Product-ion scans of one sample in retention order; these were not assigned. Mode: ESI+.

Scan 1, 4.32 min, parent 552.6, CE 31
{"peak_mz": [177.1, 199.1, 207.7, 221.2, 229.5, 243.1, 251.6, 265.0, 270.9, 273.5, 276.5, 291.2, 295.6, 300.2, 305.9, 314.7, 317.6, 320.5, 329.5, 335.1, 339.6, 344.2, 349.8, 358.9, 364.4, 379.3, 393.7, 452.4, 505.9, 511.7, 517.3, 526.0, 532.1, 534.8, 541.0, 542.3], "intensity": [2.0, 1.8, 1.7, 5.3, 6.2, 2.8, 7.3, 2.4, 2.7, 5.3, 1.9, 3.1, 5.4, 4.8, 7.4, 2.8, 4.7, 7.6, 2.4, 7.1, 2.2, 1.9, 5.1, 2.3, 4.9, 4.6, 4.4, 2.2, 1.6, 3.2, 3.8, 2.3, 5.0, 3.0, 100.0, 3.4]}

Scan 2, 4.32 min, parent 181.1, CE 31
{"peak_mz": [107.2, 121.2, 123.2, 132.2, 133.2, 134.1, 135.1, 136.2, 139.2, 145.3, 149.0, 152.2, 153.2, 160.9, 162.1, 163.1, 164.2], "intensity": [1.4, 1.1, 1.1, 3.6, 62.9, 100.0, 30.1, 1.8, 1.5, 1.5, 32.5, 1.2, 1.6, 3.0, 5.5, 12.3, 2.0]}

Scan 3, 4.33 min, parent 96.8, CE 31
{"peak_mz": [51.0, 55.1, 67.3, 69.1, 79.1], "intensity": [2.0, 66.5, 6.3, 79.2, 100.0]}

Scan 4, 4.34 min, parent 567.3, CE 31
{"peak_mz": [177.1, 199.1, 221.1, 229.6, 243.0, 251.6, 265.1, 270.8, 273.5, 276.5, 285.4, 291.2, 295.4, 300.1, 305.7, 314.7, 317.4, 320.4, 329.4, 335.2, 344.0, 349.8, 358.9, 364.4, 378.9, 393.9, 423.2, 437.7, 476.2, 496.6, 526.0, 532.0, 541.0, 546.7, 549.3, 555.7], "intensity": [2.9, 3.4, 6.0, 6.8, 5.4, 6.8, 3.9, 3.2, 7.4, 3.3, 3.7, 4.1, 8.0, 2.9, 8.4, 2.6, 4.1, 8.6, 2.4, 8.0, 2.6, 6.9, 2.1, 6.1, 3.3, 3.1, 2.0, 2.2, 2.0, 3.0, 6.5, 5.5, 3.9, 10.4, 2.6, 100.0]}

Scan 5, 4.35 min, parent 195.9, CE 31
{"peak_mz": [89.1, 133.1, 134.1, 135.1, 136.1, 137.0, 139.2, 149.1, 150.1, 151.0, 152.1, 153.1, 154.1, 163.2, 164.0, 165.1, 167.2, 168.1, 177.1, 178.1, 179.1, 181.7], "intensity": [2.7, 2.5, 2.5, 3.2, 1.0, 1.9, 1.3, 3.9, 2.8, 8.6, 1.4, 1.8, 2.6, 16.8, 100.0, 1.0, 3.7, 2.0, 11.8, 10.1, 3.3, 2.0]}

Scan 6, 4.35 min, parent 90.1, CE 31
{"peak_mz": [57.4, 58.4, 59.9, 61.3, 62.1, 72.1, 73.3, 76.2, 90.1], "intensity": [13.1, 1.1, 3.7, 52.6, 73.9, 100.0, 3.5, 1.8, 6.9]}

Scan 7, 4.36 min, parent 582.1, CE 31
{"peak_mz": [177.1, 199.2, 221.0, 229.6, 243.0, 251.8, 256.3, 265.0, 270.8, 273.6, 276.6, 285.4, 286.3, 291.3, 295.6, 300.0, 305.9, 314.8, 317.6, 320.4, 335.1, 339.5, 344.2, 349.8, 358.9, 364.4, 378.9, 496.7, 540.5, 541.3, 546.6, 547.3, 561.5, 564.2, 569.9, 570.5], "intensity": [3.8, 6.8, 6.2, 8.5, 4.1, 10.2, 3.7, 7.3, 3.9, 9.7, 3.1, 5.2, 2.7, 7.6, 8.8, 4.4, 9.1, 3.2, 5.4, 8.2, 9.9, 3.7, 2.6, 9.2, 2.8, 4.8, 4.1, 2.8, 4.3, 4.0, 8.1, 4.4, 11.0, 5.3, 8.9, 100.0]}

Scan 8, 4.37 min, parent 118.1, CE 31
{"peak_mz": [72.1], "intensity": [100.0]}

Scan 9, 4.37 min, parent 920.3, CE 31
{"peak_mz": [591.5, 637.3, 712.0, 732.3, 787.2, 801.0, 825.8, 830.0, 833.6, 837.3, 838.2, 844.8, 851.5, 856.9, 857.6, 858.6, 865.8, 867.2, 869.8, 871.1, 873.6, 874.7, 875.6, 887.7, 890.5, 895.2, 898.3, 901.2, 901.8, 903.1, 903.9, 904.9, 905.6, 908.2, 909.4, 910.2], "intensity": [26.2, 36.1, 22.6, 26.9, 30.2, 27.5, 30.7, 31.0, 26.0, 84.5, 32.4, 34.9, 65.7, 76.7, 49.7, 23.7, 35.1, 27.1, 28.5, 24.9, 55.9, 100.0, 81.5, 52.4, 32.0, 24.0, 42.8, 49.3, 31.3, 35.7, 32.7, 63.9, 52.1, 43.1, 86.1, 41.7]}

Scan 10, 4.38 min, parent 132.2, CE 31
{"peak_mz": [86.2], "intensity": [100.0]}

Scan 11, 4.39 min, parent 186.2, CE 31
{"peak_mz": [71.1, 85.2, 95.2, 97.1, 109.1, 110.1, 111.2, 119.9, 121.2, 123.2, 125.0, 126.1, 129.1, 131.1, 138.3, 139.1, 140.2, 141.2, 142.0, 143.0, 145.2, 149.2, 150.2, 151.0, 153.0, 154.1, 155.0, 156.4, 157.1, 158.1, 159.1, 167.1, 168.3, 169.1, 170.1, 186.2], "intensity": [3.2, 5.2, 3.3, 4.4, 3.8, 88.9, 12.0, 3.2, 3.4, 11.2, 7.1, 13.2, 5.2, 4.9, 5.0, 15.6, 18.8, 13.5, 5.3, 12.3, 5.2, 13.2, 3.7, 4.1, 17.1, 13.1, 13.1, 4.3, 21.6, 25.7, 10.3, 100.0, 44.0, 75.5, 9.6, 7.2]}

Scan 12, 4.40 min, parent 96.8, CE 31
{"peak_mz": [55.2, 57.1, 65.1, 67.0, 69.2, 79.2, 88.3], "intensity": [74.1, 1.2, 1.5, 1.3, 100.0, 82.9, 3.3]}

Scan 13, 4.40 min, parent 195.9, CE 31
{"peak_mz": [89.1, 133.2, 135.1, 137.1, 149.2, 150.2, 151.1, 152.1, 153.1, 154.1, 163.3, 164.0, 167.1, 168.2, 177.2, 178.1, 179.1, 181.9], "intensity": [1.2, 1.3, 1.2, 1.5, 1.9, 2.2, 6.4, 1.2, 1.2, 1.4, 9.8, 100.0, 2.8, 1.8, 6.0, 5.1, 2.1, 1.8]}

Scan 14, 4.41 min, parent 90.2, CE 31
{"peak_mz": [57.2, 59.2, 60.2, 60.9, 61.9, 72.0, 73.1, 74.3, 90.0], "intensity": [2.0, 1.4, 5.7, 7.3, 100.0, 63.2, 3.6, 1.2, 7.0]}

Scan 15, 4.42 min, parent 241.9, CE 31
{"peak_mz": [209.1, 223.1, 225.1], "intensity": [1.7, 2.0, 100.0]}

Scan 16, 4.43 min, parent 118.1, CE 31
{"peak_mz": [72.1], "intensity": [100.0]}

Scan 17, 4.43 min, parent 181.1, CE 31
{"peak_mz": [132.2, 133.2, 134.1, 135.1, 136.2, 148.9, 152.1, 161.0, 162.0, 163.1, 164.1], "intensity": [3.7, 61.6, 100.0, 24.2, 1.3, 25.2, 1.1, 2.6, 4.3, 7.3, 1.4]}

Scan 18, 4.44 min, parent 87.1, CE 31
{"peak_mz": [55.2, 57.0, 69.2], "intensity": [3.1, 1.2, 100.0]}

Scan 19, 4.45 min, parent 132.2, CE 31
{"peak_mz": [86.1], "intensity": [100.0]}

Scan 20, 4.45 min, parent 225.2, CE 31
{"peak_mz": [119.1, 133.1, 134.2, 151.1, 161.1, 162.2, 165.1, 166.1, 174.1, 175.2, 177.0, 179.1, 181.2, 189.1, 190.1, 192.1, 207.1, 208.2], "intensity": [6.4, 100.0, 9.4, 1.1, 40.5, 4.9, 10.3, 1.7, 20.1, 2.0, 2.2, 3.4, 1.1, 5.3, 1.1, 3.6, 52.4, 7.3]}

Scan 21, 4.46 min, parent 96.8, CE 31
{"peak_mz": [55.1, 56.2, 69.2, 79.2], "intensity": [83.1, 7.8, 100.0, 56.3]}

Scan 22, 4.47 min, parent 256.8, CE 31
{"peak_mz": [129.1, 135.1, 149.1, 163.3, 168.1, 180.9, 183.1, 183.9, 185.1, 191.2, 192.1, 193.1, 194.1, 195.0, 198.4, 199.2, 207.1, 210.0, 211.0, 212.2, 213.1, 214.1, 224.2, 225.0, 226.1, 226.9, 228.1, 229.0, 237.0, 238.2, 239.1, 240.2, 241.5, 243.1, 247.0, 257.1], "intensity": [11.4, 9.5, 6.2, 6.6, 7.9, 9.5, 14.8, 6.3, 9.8, 6.6, 7.4, 7.0, 11.8, 8.2, 15.2, 29.2, 8.8, 23.6, 47.0, 26.2, 21.9, 21.6, 29.7, 70.3, 6.6, 37.6, 34.2, 26.6, 8.7, 58.1, 100.0, 8.9, 13.4, 19.7, 8.3, 11.1]}

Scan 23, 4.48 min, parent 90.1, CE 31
{"peak_mz": [57.1, 59.1, 60.2, 61.4, 62.1, 72.2, 73.2, 75.2, 90.1], "intensity": [1.9, 1.3, 7.1, 58.8, 79.8, 100.0, 5.8, 1.6, 7.3]}

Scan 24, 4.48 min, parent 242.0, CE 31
{"peak_mz": [225.1], "intensity": [100.0]}

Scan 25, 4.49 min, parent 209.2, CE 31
{"peak_mz": [133.3, 134.1, 135.1], "intensity": [13.9, 100.0, 26.6]}

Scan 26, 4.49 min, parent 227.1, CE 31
{"peak_mz": [100.2, 119.2, 120.1, 133.1, 134.2, 135.2, 161.2, 162.2, 163.3, 165.2, 166.1, 167.1, 174.1, 175.1, 176.1, 178.1, 180.1, 181.0, 182.1, 183.1, 190.1, 191.2, 193.1, 194.0, 195.1, 198.1, 208.1, 209.1, 210.2], "intensity": [3.2, 2.7, 3.1, 33.6, 42.1, 2.0, 12.8, 22.2, 2.1, 1.9, 5.1, 2.6, 6.3, 9.2, 1.1, 1.5, 3.8, 2.3, 1.3, 1.1, 3.4, 2.9, 1.5, 1.2, 27.4, 1.1, 32.2, 100.0, 2.3]}

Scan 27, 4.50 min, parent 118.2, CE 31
{"peak_mz": [72.1], "intensity": [100.0]}

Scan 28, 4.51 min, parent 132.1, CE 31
{"peak_mz": [86.1], "intensity": [100.0]}

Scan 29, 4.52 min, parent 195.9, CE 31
{"peak_mz": [89.1, 91.1, 105.2, 133.0, 134.3, 135.2, 136.1, 137.2, 139.1, 149.1, 150.1, 151.1, 152.0, 153.1, 154.1, 163.2, 164.0, 164.9, 167.2, 168.2, 177.1, 178.1, 179.1, 181.8], "intensity": [1.7, 1.1, 1.5, 1.4, 1.7, 1.4, 1.1, 2.3, 1.4, 3.3, 2.6, 20.5, 2.3, 2.1, 3.6, 16.0, 100.0, 1.0, 5.0, 2.2, 9.7, 8.8, 3.3, 2.0]}

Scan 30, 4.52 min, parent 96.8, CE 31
{"peak_mz": [55.2, 56.4, 67.0, 68.6, 69.2, 78.0, 79.1, 97.1], "intensity": [100.0, 2.3, 4.8, 17.3, 55.5, 2.2, 71.6, 5.8]}

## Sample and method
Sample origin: Rattus norvegicus
Mass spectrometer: Thermo Q Exactive Orbitrap
Material: brain tissue
Method: positive mode, reversed phase C18-PFP
Run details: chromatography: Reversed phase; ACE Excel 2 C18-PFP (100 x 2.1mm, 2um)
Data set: Cocaine administration and withdrawal
Accession: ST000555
